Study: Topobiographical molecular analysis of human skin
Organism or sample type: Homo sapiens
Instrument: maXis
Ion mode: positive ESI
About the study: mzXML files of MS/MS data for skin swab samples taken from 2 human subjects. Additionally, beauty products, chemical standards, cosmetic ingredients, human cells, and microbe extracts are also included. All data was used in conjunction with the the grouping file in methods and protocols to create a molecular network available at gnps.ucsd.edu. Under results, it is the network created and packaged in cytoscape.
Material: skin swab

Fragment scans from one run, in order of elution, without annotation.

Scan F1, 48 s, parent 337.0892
strong (>30%): 135.109 152.059 174.118 200.979 203.989 232.190 237.179 269.024 294.867 318.155 331.209

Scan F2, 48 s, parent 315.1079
strong (>30%): 105.032 149.058 177.089
medium (5-30%): 150.060 178.092
weak (<5%): 103.055 106.034 123.077 148.094 149.087 161.131 163.070 212.009 242.995 250.031 260.025 268.011 295.197 296.083 299.001 313.156 313.202

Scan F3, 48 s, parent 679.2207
strong (>30%): 337.102 365.133
medium (5-30%): 338.106 339.109 366.138 367.141
weak (<5%): 163.068 207.803 239.121 289.023 358.009 365.215 404.974 642.956

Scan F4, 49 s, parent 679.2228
strong (>30%): 337.102 365.133
medium (5-30%): 338.107 339.110 366.136 367.141
weak (<5%): 149.061 163.072 177.089 243.094 248.913 253.020 255.226 261.112 265.916 300.285 317.170 338.163 363.925 407.073 480.528 519.025 555.055 652.068 660.553

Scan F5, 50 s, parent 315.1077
strong (>30%): 105.032 149.058 177.088
medium (5-30%): 150.062 178.091
weak (<5%): 91.056 106.040 123.043 125.030 131.086 148.966 150.033 151.057 163.076 179.079 194.014 196.972 209.867 221.063 239.167 257.008 276.005 287.922 291.999 313.161 313.291

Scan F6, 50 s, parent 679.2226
strong (>30%): 337.101 365.134
medium (5-30%): 338.106 339.112 366.137 367.141
weak (<5%): 105.032 149.063 163.073 165.084 191.010 205.019 235.987 243.144 250.084 286.120 343.145 344.152 376.174 381.328 411.457 433.047 469.057 570.558 578.884 651.550 677.146

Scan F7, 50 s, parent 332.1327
strong (>30%): 149.058
medium (5-30%): 105.033 150.061
weak (<5%): 102.928 106.034 125.094 148.087 151.981 179.029 198.028 219.061 267.042 281.042

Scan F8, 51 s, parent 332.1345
strong (>30%): 149.058
medium (5-30%): 105.033 150.060
weak (<5%): 97.062 106.034 116.049 132.094 142.940 148.986 150.082 163.073 185.053 189.042 197.117 201.953 216.011 226.060 316.126

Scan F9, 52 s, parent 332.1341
strong (>30%): 149.058
medium (5-30%): 105.031 106.033 150.061
weak (<5%): 120.023 143.104 148.985 179.002 195.107 210.117 262.113 295.078 297.905 315.123 324.205

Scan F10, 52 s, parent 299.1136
strong (>30%): 177.090 257.244
medium (5-30%): 95.086 97.101 101.057 105.032 106.035 123.037 137.129 178.094 185.005 193.118 205.117 219.075 258.246 259.255 266.217 275.251 281.124 283.165 292.889 297.072 297.243

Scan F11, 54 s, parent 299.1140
strong (>30%): 105.032 177.088
medium (5-30%): 123.040 152.155 163.065 165.082 178.094 179.103 182.015 229.020 234.148 239.238 240.237 245.182 257.247 258.013 258.245 265.251 275.255

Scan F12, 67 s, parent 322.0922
strong (>30%): 137.125 160.990 164.067 164.898 177.092 215.022 237.051 256.915 265.246 276.921 299.039 304.302 320.112
